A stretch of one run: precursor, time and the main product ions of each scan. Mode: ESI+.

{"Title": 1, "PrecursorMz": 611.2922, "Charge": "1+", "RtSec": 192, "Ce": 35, "masses": [450.240, 399.211, 449.252, 398.243, 579.276, 397.224, 448.242, 438.324, 195.149, 367.348, 437.319, 366.271, 370.284, 196.069, 237.188, 369.272, 365.228, 436.178, 236.210, 368.395, 594.222, 593.285, 174.210, 435.376, 381.317, 197.151, 415.431, 337.369], "heights": [100, 76, 68, 61, 45, 39, 16, 13, 13, 13, 12, 11, 10, 10, 8, 7, 6, 6, 6, 6, 5, 5, 3, 3, 3, 3, 3, 3]}

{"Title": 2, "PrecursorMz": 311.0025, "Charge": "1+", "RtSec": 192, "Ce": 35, "masses": [282.995, 247.075, 269.022, 245.057, 205.060, 267.908, 282.168, 246.156, 248.110, 203.998, 203.067, 209.113, 178.051, 210.178, 244.241, 201.981, 177.113, 212.178, 241.053, 211.161], "heights": [100, 60, 36, 30, 15, 14, 12, 11, 9, 7, 6, 6, 5, 5, 4, 4, 3, 3, 3, 2]}

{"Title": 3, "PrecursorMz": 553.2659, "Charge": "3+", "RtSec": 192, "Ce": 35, "masses": [690.494, 632.068, 575.489, 733.058, 457.126, 621.908, 425.971, 542.201, 677.030, 676.323, 691.404, 701.390, 460.730, 533.804, 747.146, 538.258, 532.978, 702.199, 481.395, 541.495, 468.012, 451.207, 532.010, 681.513, 547.421, 682.449, 630.484, 724.542], "heights": [100, 38, 32, 28, 25, 24, 18, 18, 18, 17, 16, 16, 15, 15, 13, 13, 13, 13, 12, 12, 12, 11, 11, 10, 10, 10, 10, 9]}

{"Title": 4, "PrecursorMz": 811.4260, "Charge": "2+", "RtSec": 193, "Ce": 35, "masses": [736.927, 680.186, 788.341, 1165.556, 680.980, 722.955, 793.705, 789.058, 666.497, 1164.489, 737.893, 1222.535, 1066.469, 1166.471, 728.024, 794.324, 1221.484, 1065.504, 801.928, 995.545, 308.267, 665.713, 994.545], "heights": [100, 38, 17, 16, 13, 12, 11, 8, 8, 8, 7, 7, 6, 4, 4, 3, 3, 3, 3, 3, 2, 2, 2]}

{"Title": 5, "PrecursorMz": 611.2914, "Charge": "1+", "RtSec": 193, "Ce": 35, "masses": [450.218, 399.269, 449.225, 398.222, 579.266, 397.239, 448.257, 367.285, 195.006, 438.256, 196.218, 366.234, 370.317, 437.198, 369.245, 236.168, 237.180, 365.281, 594.287, 368.397, 436.216, 593.298, 197.127, 435.401, 174.159, 414.375, 338.337, 238.133], "heights": [100, 78, 60, 55, 38, 30, 19, 12, 12, 12, 9, 9, 8, 8, 7, 7, 6, 5, 5, 4, 4, 4, 4, 3, 3, 3, 3, 2]}

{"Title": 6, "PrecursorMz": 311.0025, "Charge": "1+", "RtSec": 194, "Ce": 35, "masses": [283.008, 247.060, 269.020, 245.056, 204.972, 282.141, 267.942, 246.120, 248.146, 203.047, 204.050, 209.187, 210.135, 244.076, 177.992, 241.029, 202.104, 211.266, 212.200, 177.188, 176.059], "heights": [100, 68, 43, 32, 17, 17, 15, 13, 11, 7, 6, 6, 6, 4, 4, 4, 3, 3, 3, 3, 3]}

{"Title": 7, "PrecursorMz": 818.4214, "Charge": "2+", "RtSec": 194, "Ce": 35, "masses": [786.568, 736.492, 680.001, 1164.547, 777.779, 666.102, 778.459, 1221.497, 1165.469, 1065.426, 801.378, 722.312, 800.747, 994.580, 1222.664, 744.898, 687.673, 439.987, 472.189, 1359.503, 727.597, 808.424, 1358.512, 722.918, 744.229, 455.212, 1066.532, 642.371], "heights": [100, 76, 59, 40, 36, 20, 20, 19, 18, 16, 15, 12, 10, 9, 9, 8, 8, 8, 8, 8, 7, 7, 7, 6, 6, 6, 6, 6]}

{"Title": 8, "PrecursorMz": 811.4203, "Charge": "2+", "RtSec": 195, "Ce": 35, "masses": [737.004, 680.234, 736.338, 788.500, 1165.464, 666.210, 722.787, 680.871, 793.652, 1164.509, 1222.543, 1066.617, 728.039, 1166.522, 1221.475, 1065.484, 723.495, 995.426, 994.443, 681.500, 667.104, 801.763, 1223.569, 1067.578], "heights": [100, 44, 21, 20, 16, 13, 11, 10, 10, 8, 7, 6, 6, 5, 4, 4, 3, 3, 3, 3, 2, 2, 2, 2]}

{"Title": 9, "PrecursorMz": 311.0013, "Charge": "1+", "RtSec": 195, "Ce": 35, "masses": [283.014, 247.068, 268.999, 245.148, 268.004, 205.055, 246.096, 248.179, 282.004, 203.992, 203.006, 210.128, 209.112, 212.039, 178.078, 211.088, 244.188, 202.017, 177.029], "heights": [100, 55, 34, 30, 15, 14, 11, 10, 8, 8, 8, 6, 5, 4, 3, 3, 3, 3, 2]}

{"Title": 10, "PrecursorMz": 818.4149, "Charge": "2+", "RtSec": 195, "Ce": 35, "masses": [786.633, 736.501, 777.999, 679.990, 1164.573, 666.059, 1221.478, 1165.724, 1065.379, 744.535, 801.450, 800.784, 994.447, 722.360, 472.161, 439.826, 808.516, 442.039, 1359.531, 687.949, 1066.504, 723.016, 1136.502, 727.687, 1222.377, 1358.367, 995.483, 308.281], "heights": [100, 69, 57, 50, 40, 23, 16, 16, 14, 13, 12, 11, 10, 10, 8, 7, 7, 6, 6, 5, 5, 5, 5, 5, 5, 4, 4, 4]}

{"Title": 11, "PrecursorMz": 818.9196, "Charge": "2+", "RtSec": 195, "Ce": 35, "masses": [786.649, 736.534, 778.111, 680.116, 1164.512, 1165.535, 801.004, 1065.452, 666.009, 787.448, 722.585, 994.419, 737.506, 1221.490, 744.596, 472.258, 1222.642, 1066.550, 688.079, 995.496, 808.399, 1358.613, 681.033, 642.293, 571.282, 728.005, 442.011, 1166.488], "heights": [100, 73, 57, 53, 35, 19, 18, 16, 16, 14, 13, 12, 11, 11, 11, 10, 10, 9, 8, 7, 7, 7, 6, 6, 6, 5, 5, 5]}

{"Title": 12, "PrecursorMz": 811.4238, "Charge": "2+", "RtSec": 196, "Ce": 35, "masses": [736.804, 680.200, 737.550, 788.384, 1165.501, 722.768, 681.044, 666.144, 1164.428, 793.593, 666.933, 1066.437, 1222.560, 728.178, 723.442, 1065.474, 1166.471, 789.089, 1221.648, 308.207, 994.457, 995.416, 802.112, 1223.550, 794.412, 1137.376, 421.342, 538.425], "heights": [100, 53, 34, 26, 19, 18, 18, 15, 11, 8, 8, 8, 7, 7, 6, 5, 5, 4, 4, 4, 4, 3, 3, 3, 3, 3, 2, 2]}

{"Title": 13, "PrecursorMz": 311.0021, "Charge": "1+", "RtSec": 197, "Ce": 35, "masses": [283.044, 247.099, 268.932, 245.080, 282.229, 205.001, 246.094, 267.951, 248.119, 204.105, 203.018, 210.140, 209.082, 202.116, 244.015, 178.024, 177.039, 180.915, 241.065, 174.936, 211.133], "heights": [100, 64, 36, 30, 15, 14, 12, 10, 9, 8, 7, 6, 6, 4, 4, 4, 3, 3, 3, 2, 2]}

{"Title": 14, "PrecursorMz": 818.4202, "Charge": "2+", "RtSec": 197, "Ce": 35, "masses": [786.640, 680.054, 736.318, 1164.511, 777.823, 778.438, 736.961, 1065.401, 1165.636, 801.032, 722.547, 744.587, 1221.515, 665.791, 994.514, 1222.550, 472.245, 442.038, 687.762, 727.850, 808.430, 1066.550, 666.477, 308.226, 1358.436, 571.384, 440.108, 642.492], "heights": [100, 51, 50, 45, 37, 23, 20, 18, 17, 15, 14, 14, 12, 11, 10, 9, 9, 8, 7, 6, 6, 5, 5, 5, 5, 5, 5, 4]}

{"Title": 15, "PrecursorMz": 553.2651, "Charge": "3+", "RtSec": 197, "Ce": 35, "masses": [690.352, 691.140, 632.014, 541.788, 575.249, 701.600, 533.618, 733.146, 621.864, 481.358, 425.935, 576.070, 677.015, 676.407, 747.085, 538.434, 457.042, 451.489, 532.492, 630.413, 490.012, 547.401, 681.636, 529.451, 460.706, 682.336, 468.305, 519.716], "heights": [100, 88, 81, 59, 45, 42, 38, 33, 32, 32, 31, 30, 29, 29, 28, 26, 24, 23, 21, 20, 19, 19, 18, 16, 16, 16, 16, 14]}

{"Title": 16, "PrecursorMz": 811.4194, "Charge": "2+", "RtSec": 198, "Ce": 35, "masses": [736.779, 680.386, 737.500, 788.504, 1165.517, 722.889, 666.369, 1164.506, 1222.644, 1066.468, 728.194, 1166.525, 793.967, 802.062, 723.690, 681.325, 995.545, 789.363, 780.508, 1065.456, 1223.539, 308.245, 538.312, 994.379, 1221.648], "heights": [100, 50, 31, 25, 17, 17, 14, 9, 8, 8, 7, 6, 6, 5, 4, 4, 3, 3, 3, 3, 3, 3, 2, 2, 2]}

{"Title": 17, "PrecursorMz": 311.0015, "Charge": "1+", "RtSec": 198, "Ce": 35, "masses": [283.029, 247.070, 269.055, 245.062, 267.933, 204.963, 246.083, 282.108, 248.148, 204.126, 210.148, 203.004, 209.058, 244.267, 202.089, 212.161, 178.088, 177.074, 211.157, 176.125], "heights": [100, 69, 39, 32, 14, 13, 11, 10, 10, 10, 8, 7, 6, 5, 4, 4, 3, 3, 2, 2]}

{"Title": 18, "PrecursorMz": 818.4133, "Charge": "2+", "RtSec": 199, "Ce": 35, "masses": [786.619, 736.305, 778.003, 1164.526, 679.961, 736.917, 1065.393, 801.027, 1221.545, 1165.547, 665.957, 994.494, 722.390, 1358.534, 744.282, 687.907, 442.085, 571.284, 1066.578, 1222.610, 722.995, 808.504, 727.742, 440.116, 642.432, 472.300, 1180.578, 1359.701], "heights": [100, 49, 41, 40, 38, 23, 14, 14, 12, 11, 11, 10, 9, 7, 7, 7, 6, 6, 6, 5, 5, 5, 4, 4, 4, 4, 4, 4]}

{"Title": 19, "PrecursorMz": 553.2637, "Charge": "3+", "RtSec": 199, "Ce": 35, "masses": [690.501, 632.009, 542.046, 575.428, 676.517, 701.573, 533.517, 457.231, 425.956, 732.860, 538.401, 747.025, 621.762, 681.669, 532.150, 489.896, 733.615, 451.681, 622.478, 466.518, 691.331, 519.752, 468.049, 528.011, 481.136, 498.422, 473.706, 547.324], "heights": [100, 51, 41, 36, 35, 33, 27, 23, 20, 20, 18, 18, 16, 14, 14, 14, 13, 12, 12, 12, 11, 11, 11, 11, 10, 10, 9, 9]}

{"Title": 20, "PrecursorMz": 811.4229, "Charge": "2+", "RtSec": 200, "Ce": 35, "masses": [736.780, 680.381, 737.467, 788.372, 1165.530, 666.653, 722.743, 1222.463, 1066.451, 1166.564, 793.667, 789.047, 1164.543, 728.599, 723.601, 1223.630, 1065.376, 994.672, 801.976, 681.330, 665.892, 1221.504, 995.469, 794.417, 727.967, 308.209, 795.167], "heights": [100, 70, 38, 22, 21, 13, 12, 9, 9, 9, 9, 9, 8, 6, 6, 5, 5, 4, 4, 4, 4, 4, 3, 3, 3, 2, 2]}

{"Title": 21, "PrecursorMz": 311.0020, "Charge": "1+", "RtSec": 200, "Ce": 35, "masses": [283.034, 247.086, 268.968, 245.083, 268.022, 205.064, 246.133, 248.229, 204.005, 210.142, 282.022, 203.041, 209.075, 244.145, 178.081, 212.116, 202.014, 240.945, 176.986, 211.126], "heights": [100, 59, 38, 29, 15, 15, 10, 8, 8, 8, 7, 7, 6, 4, 4, 4, 3, 3, 3, 2]}

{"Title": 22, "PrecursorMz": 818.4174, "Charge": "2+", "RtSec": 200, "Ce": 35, "masses": [786.564, 736.304, 680.088, 1164.528, 777.832, 736.991, 666.022, 1065.474, 778.440, 1165.605, 801.618, 744.248, 800.769, 1221.503, 722.477, 1222.605, 994.452, 441.900, 571.234, 472.304, 440.001, 687.781, 1066.401, 1358.388, 642.354, 808.293, 699.155, 796.346], "heights": [100, 52, 48, 46, 32, 24, 23, 20, 17, 16, 14, 12, 12, 10, 10, 10, 8, 7, 7, 7, 6, 6, 6, 5, 4, 4, 4, 4]}

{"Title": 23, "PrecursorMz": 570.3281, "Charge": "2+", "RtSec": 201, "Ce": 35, "masses": [541.541, 561.574, 505.970, 539.607, 548.455, 483.050, 491.758, 449.020], "heights": [100, 14, 7, 7, 6, 5, 3, 2]}

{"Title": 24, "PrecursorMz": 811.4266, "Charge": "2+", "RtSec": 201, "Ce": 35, "masses": [736.983, 680.478, 788.508, 1165.493, 723.024, 679.730, 666.216, 794.042, 1164.457, 1222.468, 1066.462, 1065.587, 1166.551, 727.854, 681.371, 793.258, 728.643, 995.403, 666.907, 994.427], "heights": [100, 40, 18, 16, 12, 10, 9, 8, 6, 6, 5, 4, 4, 3, 3, 3, 3, 3, 3, 2]}

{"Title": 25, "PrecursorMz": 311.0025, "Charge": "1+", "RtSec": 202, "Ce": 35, "masses": [282.992, 247.038, 269.044, 245.047, 268.025, 205.083, 281.981, 246.054, 204.116, 248.063, 203.013, 209.052, 210.026, 177.072, 178.019, 202.065, 211.072, 241.096, 244.004], "heights": [100, 52, 40, 30, 16, 12, 9, 8, 7, 7, 6, 5, 5, 3, 3, 3, 3, 3, 3]}

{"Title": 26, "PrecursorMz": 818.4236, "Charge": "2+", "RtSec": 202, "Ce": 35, "masses": [786.584, 679.979, 736.352, 1164.495, 777.830, 1165.594, 1065.387, 736.971, 1221.448, 666.069, 722.493, 801.511, 778.611, 800.739, 994.427, 744.672, 441.992, 472.393, 1358.572, 1359.635, 808.313, 795.757, 1222.666, 1066.411, 687.776, 440.033, 727.640, 1136.571], "heights": [100, 59, 51, 43, 37, 20, 18, 17, 16, 15, 14, 11, 11, 11, 11, 9, 7, 7, 7, 6, 6, 6, 5, 5, 5, 5, 5, 5]}

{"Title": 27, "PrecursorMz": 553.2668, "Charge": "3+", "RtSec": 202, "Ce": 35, "masses": [690.553, 631.704, 733.045, 676.484, 575.255, 632.506, 681.830, 541.711, 533.337, 747.083, 538.424, 457.255, 532.106, 621.699, 575.894, 701.340, 622.561, 425.668, 451.278, 468.064, 542.434, 691.376, 489.548, 630.318, 460.911, 421.039, 481.455, 528.065], "heights": [100, 45, 35, 33, 29, 26, 22, 22, 21, 21, 20, 18, 18, 16, 15, 15, 14, 14, 12, 12, 12, 12, 12, 12, 10, 10, 9, 8]}

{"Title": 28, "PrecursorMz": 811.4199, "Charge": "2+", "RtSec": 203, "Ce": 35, "masses": [736.824, 680.234, 737.539, 788.538, 1165.538, 681.040, 723.110, 666.471, 1164.493, 1222.558, 793.660, 1065.466, 1166.602, 1066.445, 728.657, 1221.606, 308.275, 995.395, 794.454, 727.758, 802.343, 1223.618, 994.329, 456.257], "heights": [100, 56, 27, 23, 23, 15, 14, 13, 9, 8, 7, 7, 7, 6, 5, 4, 4, 3, 3, 3, 3, 2, 2, 2]}

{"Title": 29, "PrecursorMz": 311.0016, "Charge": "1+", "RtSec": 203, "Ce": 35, "masses": [283.037, 247.094, 268.997, 244.994, 205.070, 246.307, 267.933, 248.187, 282.004, 203.998, 203.019, 209.104, 210.079, 241.049, 178.087, 201.997, 212.123, 211.183, 176.013, 175.097], "heights": [100, 56, 32, 32, 13, 13, 11, 9, 9, 7, 6, 6, 6, 3, 3, 2, 2, 2, 2, 2]}

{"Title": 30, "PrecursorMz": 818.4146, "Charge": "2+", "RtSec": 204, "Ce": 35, "masses": [786.612, 736.626, 778.058, 1164.489, 679.811, 1065.414, 680.416, 1165.545, 801.046, 744.569, 722.534, 665.756, 994.438, 1221.444, 777.354, 1222.453, 1066.422, 1358.511, 472.260, 440.003, 571.232, 666.468, 442.060, 727.732, 688.013, 808.382, 801.932, 1359.642], "heights": [100, 68, 54, 44, 42, 22, 18, 17, 16, 15, 14, 11, 11, 11, 11, 8, 7, 7, 7, 6, 6, 6, 6, 5, 5, 5, 5, 5]}

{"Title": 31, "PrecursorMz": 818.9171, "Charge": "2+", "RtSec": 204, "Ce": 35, "masses": [786.648, 736.257, 736.989, 1164.530, 679.834, 778.494, 777.755, 680.496, 1165.583, 801.049, 1065.474, 1221.455, 665.790, 1222.579, 745.047, 994.412, 787.570, 472.293, 722.623, 808.402, 744.279, 666.583, 1066.503, 688.213, 1358.655, 1166.651, 571.365, 442.069], "heights": [100, 36, 33, 32, 27, 26, 23, 23, 19, 18, 14, 12, 11, 9, 9, 8, 8, 7, 7, 7, 7, 6, 6, 5, 5, 5, 5, 4]}

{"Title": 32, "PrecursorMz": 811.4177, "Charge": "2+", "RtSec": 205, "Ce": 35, "masses": [736.782, 680.262, 737.467, 788.490, 681.039, 1165.562, 722.798, 666.507, 793.630, 1164.632, 1066.525, 1222.645, 728.117, 1166.480, 995.495, 1221.762, 1065.446, 723.536, 665.885, 1223.553, 802.002, 794.567, 994.536], "heights": [100, 49, 35, 23, 18, 18, 15, 12, 12, 9, 9, 8, 7, 5, 4, 4, 4, 4, 4, 3, 3, 3, 2]}

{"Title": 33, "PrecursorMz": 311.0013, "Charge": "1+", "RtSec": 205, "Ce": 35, "masses": [283.021, 247.067, 268.888, 245.061, 205.043, 282.140, 267.913, 246.079, 248.129, 203.992, 202.972, 210.115, 209.156, 178.105, 212.157, 244.153, 201.971, 211.145, 177.094, 240.979, 176.154], "heights": [100, 54, 34, 24, 14, 12, 11, 11, 9, 7, 7, 6, 5, 4, 3, 3, 3, 2, 2, 2, 2]}

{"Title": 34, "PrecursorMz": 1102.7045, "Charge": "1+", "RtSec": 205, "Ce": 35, "masses": [666.379, 665.340, 1084.668, 1044.422, 648.297, 647.322, 485.299, 486.214, 893.481, 607.305, 892.374, 1084.037, 608.339, 339.221, 971.477, 340.214, 989.449, 372.255, 504.257, 746.363, 505.282, 487.240, 835.310, 860.382, 876.265, 391.389, 514.159, 536.266], "heights": [100, 83, 39, 30, 30, 24, 20, 18, 14, 11, 10, 10, 10, 8, 8, 6, 5, 5, 5, 5, 5, 4, 4, 4, 4, 4, 3, 3]}

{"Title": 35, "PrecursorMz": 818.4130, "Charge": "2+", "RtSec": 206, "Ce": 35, "masses": [786.656, 736.571, 777.990, 1164.443, 679.860, 680.500, 1165.483, 1065.480, 1221.547, 787.523, 666.101, 801.491, 722.638, 800.682, 737.440, 472.204, 441.906, 994.535, 1222.615, 688.053, 571.224, 744.286, 744.966, 1166.481, 995.627, 1358.458, 808.492, 778.861], "heights": [100, 79, 36, 34, 33, 26, 23, 17, 13, 12, 11, 11, 11, 10, 10, 9, 9, 8, 8, 7, 7, 7, 6, 6, 6, 6, 5, 5]}

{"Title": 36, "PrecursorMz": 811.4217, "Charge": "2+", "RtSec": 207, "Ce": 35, "masses": [736.781, 680.278, 737.533, 788.578, 1165.453, 722.817, 666.253, 681.049, 1222.475, 1066.493, 1164.516, 793.466, 728.161, 723.610, 994.566, 794.097, 1166.498, 995.379, 667.044, 1067.458, 787.903, 1065.460, 1223.547, 308.239, 1137.622, 671.558, 802.555, 801.910], "heights": [100, 42, 37, 21, 18, 17, 16, 12, 10, 8, 8, 7, 5, 4, 4, 4, 3, 3, 3, 3, 3, 3, 3, 3, 3, 2, 2, 2]}

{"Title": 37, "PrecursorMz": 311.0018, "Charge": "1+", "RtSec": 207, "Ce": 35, "masses": [282.978, 247.041, 268.974, 245.004, 205.030, 246.037, 267.948, 282.071, 203.064, 248.111, 209.033, 210.160, 204.036, 178.083, 201.968, 212.080, 244.029, 177.007, 211.120], "heights": [100, 62, 35, 31, 16, 12, 12, 10, 9, 8, 7, 6, 6, 4, 4, 3, 3, 3, 3]}

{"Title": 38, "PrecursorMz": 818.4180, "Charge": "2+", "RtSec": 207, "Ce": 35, "masses": [786.623, 736.505, 680.018, 777.795, 1164.508, 1065.434, 778.443, 1165.600, 801.096, 722.681, 1221.476, 665.755, 994.467, 744.226, 1358.542, 472.318, 808.440, 442.024, 571.326, 1066.522, 764.133, 1222.615, 744.957, 642.366, 1136.630, 439.997, 687.887, 455.238], "heights": [100, 71, 48, 37, 36, 20, 20, 18, 16, 13, 12, 10, 10, 9, 9, 8, 6, 6, 6, 5, 5, 5, 4, 4, 4, 4, 4, 4]}

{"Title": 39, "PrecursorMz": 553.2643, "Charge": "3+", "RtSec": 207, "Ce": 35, "masses": [690.562, 575.626, 631.798, 733.040, 533.552, 632.480, 676.503, 701.637, 541.732, 681.844, 532.492, 622.544, 747.107, 457.044, 691.513, 425.881, 451.318, 528.363, 468.169, 481.401, 583.284, 489.150, 542.374, 529.952, 474.161, 547.187, 621.667, 498.678], "heights": [100, 35, 33, 32, 32, 30, 28, 28, 26, 21, 19, 18, 17, 16, 15, 14, 13, 12, 11, 11, 11, 10, 10, 10, 10, 10, 9, 9]}

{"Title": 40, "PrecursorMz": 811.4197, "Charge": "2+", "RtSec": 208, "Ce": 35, "masses": [736.783, 680.667, 737.490, 788.532, 1165.500, 666.600, 679.928, 723.161, 793.967, 1164.592, 728.189, 1066.419, 1222.532, 665.871, 1166.485, 722.527, 793.241, 1065.490, 1221.696, 801.968, 1223.606, 994.687, 1067.437], "heights": [100, 52, 33, 32, 22, 16, 13, 12, 9, 8, 8, 8, 7, 6, 5, 5, 4, 4, 4, 3, 3, 3, 2]}

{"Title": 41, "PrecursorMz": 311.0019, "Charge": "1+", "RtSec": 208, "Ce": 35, "masses": [282.977, 247.019, 269.034, 245.085, 205.087, 268.035, 246.014, 282.023, 204.043, 248.042, 202.975, 210.034, 209.082, 202.053, 178.075, 176.981, 212.199, 244.230, 211.113, 176.006], "heights": [100, 61, 35, 29, 14, 12, 9, 9, 8, 8, 7, 7, 4, 4, 3, 3, 3, 3, 3, 2]}

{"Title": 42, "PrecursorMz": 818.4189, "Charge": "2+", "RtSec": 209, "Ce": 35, "masses": [786.620, 736.536, 680.009, 1164.482, 777.753, 778.417, 1165.509, 1221.462, 722.605, 1065.429, 801.629, 744.331, 800.853, 994.379, 666.454, 665.748, 571.447, 472.303, 1222.534, 671.317, 442.008, 745.000, 1066.437, 727.987, 642.400, 687.741, 1358.671, 808.509], "heights": [100, 81, 53, 34, 30, 23, 22, 15, 13, 13, 12, 12, 9, 9, 8, 7, 6, 6, 5, 5, 5, 5, 5, 5, 5, 5, 5, 4]}

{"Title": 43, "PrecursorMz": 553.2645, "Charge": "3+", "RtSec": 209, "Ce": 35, "masses": [690.532, 632.004, 541.890, 676.544, 575.297, 733.024, 701.522, 576.090, 621.794, 747.035, 533.576, 457.079, 538.444, 532.233, 481.141, 519.827, 498.444, 460.604, 529.550, 451.439, 691.441, 425.819, 630.575, 527.685, 426.568, 681.657, 677.500, 468.187], "heights": [100, 56, 36, 27, 27, 27, 27, 21, 21, 20, 19, 16, 16, 15, 14, 13, 13, 13, 12, 12, 12, 12, 11, 11, 11, 11, 10, 10]}

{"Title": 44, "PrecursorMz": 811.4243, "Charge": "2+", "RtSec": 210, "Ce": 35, "masses": [736.734, 680.318, 737.501, 1165.545, 666.233, 722.848, 788.307, 793.742, 788.978, 1222.532, 1164.504, 1166.427, 727.990, 1066.410, 1065.387, 723.449, 802.236, 1223.586, 681.387, 1221.484, 666.887, 995.513, 308.221, 794.554, 1067.452], "heights": [100, 59, 28, 18, 11, 11, 11, 10, 10, 7, 7, 7, 6, 5, 5, 4, 3, 3, 3, 3, 3, 3, 2, 2, 2]}

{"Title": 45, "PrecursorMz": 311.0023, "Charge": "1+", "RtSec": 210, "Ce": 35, "masses": [282.963, 247.044, 268.956, 245.054, 267.951, 205.059, 246.069, 282.054, 248.043, 209.167, 210.147, 203.156, 204.019, 202.248, 244.190, 241.065, 211.208, 178.082, 212.193, 226.094, 176.985], "heights": [100, 63, 36, 30, 16, 16, 12, 12, 11, 9, 8, 7, 7, 5, 4, 4, 3, 3, 3, 3, 2]}

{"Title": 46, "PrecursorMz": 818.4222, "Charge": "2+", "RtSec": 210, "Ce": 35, "masses": [786.598, 736.479, 680.001, 778.077, 1164.475, 1165.545, 1065.457, 801.202, 1221.522, 722.492, 472.276, 687.906, 441.984, 1066.575, 1358.703, 727.988, 1180.480, 744.315, 995.533, 808.510, 308.283, 665.890, 994.541, 571.275, 801.869, 642.207, 768.689, 439.933], "heights": [100, 75, 64, 48, 48, 21, 20, 19, 18, 15, 11, 9, 9, 9, 8, 7, 7, 6, 6, 6, 6, 6, 6, 6, 5, 5, 4, 4]}

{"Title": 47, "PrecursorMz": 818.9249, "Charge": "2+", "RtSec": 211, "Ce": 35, "masses": [786.626, 1164.465, 736.952, 777.761, 736.198, 680.520, 778.473, 679.738, 1165.401, 801.432, 666.005, 744.594, 787.458, 1221.515, 1065.465, 722.265, 800.793, 1222.589, 472.217, 1066.566, 994.435, 442.046, 455.197, 1358.551, 571.343, 809.343, 723.158, 1166.459], "heights": [100, 41, 34, 33, 33, 29, 27, 26, 18, 13, 13, 13, 12, 12, 12, 11, 11, 10, 9, 8, 8, 7, 6, 6, 5, 5, 5, 5]}

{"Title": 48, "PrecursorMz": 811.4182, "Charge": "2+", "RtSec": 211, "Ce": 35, "masses": [736.738, 680.252, 737.482, 788.505, 722.949, 681.009, 666.554, 1165.529, 793.687, 1222.481, 728.139, 1066.476, 1166.616, 802.198, 1223.646, 1164.573, 995.310, 1065.467, 729.018, 1067.603, 1137.489, 538.206], "heights": [100, 41, 38, 20, 17, 16, 16, 14, 12, 11, 8, 6, 6, 6, 6, 5, 4, 4, 3, 3, 2, 2]}

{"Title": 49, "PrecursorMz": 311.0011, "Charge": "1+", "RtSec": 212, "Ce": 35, "masses": [283.049, 247.068, 268.922, 245.046, 267.986, 205.026, 248.141, 246.094, 203.095, 281.994, 204.100, 210.193, 209.075, 178.046, 202.095, 212.098, 177.006, 243.851, 211.088], "heights": [100, 62, 35, 30, 16, 14, 9, 9, 8, 8, 7, 5, 5, 4, 4, 3, 3, 3, 2]}

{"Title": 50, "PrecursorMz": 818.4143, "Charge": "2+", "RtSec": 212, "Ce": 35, "masses": [786.584, 680.009, 778.003, 1164.539, 736.301, 736.925, 666.046, 1165.516, 1065.458, 1221.477, 722.545, 994.370, 744.533, 800.833, 801.510, 472.246, 1358.537, 1222.537, 687.959, 1066.547, 571.198, 642.313, 808.299, 995.511, 1136.582, 455.334, 441.924, 727.385], "heights": [100, 54, 53, 48, 46, 28, 22, 19, 16, 16, 15, 12, 12, 11, 10, 9, 9, 8, 8, 7, 6, 5, 5, 4, 4, 4, 4, 3]}

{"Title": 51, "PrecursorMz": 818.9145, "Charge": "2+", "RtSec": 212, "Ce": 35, "masses": [786.627, 736.503, 679.770, 1164.494, 777.741, 680.443, 1165.562, 787.397, 666.023, 778.394, 1065.363, 722.603, 801.069, 1221.478, 744.503, 1222.546, 994.427, 737.443, 472.138, 1358.551, 809.560, 642.352, 571.376, 1359.566, 779.033, 1136.514, 1166.708, 1066.528], "heights": [100, 65, 36, 34, 32, 27, 21, 18, 15, 14, 14, 14, 12, 10, 10, 9, 8, 8, 7, 6, 5, 5, 4, 4, 4, 4, 4, 4]}

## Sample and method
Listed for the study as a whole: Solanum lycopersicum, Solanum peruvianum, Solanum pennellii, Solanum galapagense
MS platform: LTQ-FT (Thermo Fisher Scientific)
This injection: tissue: fruit; organism: Solanum peruvianum; cultivar: LA0372
Title: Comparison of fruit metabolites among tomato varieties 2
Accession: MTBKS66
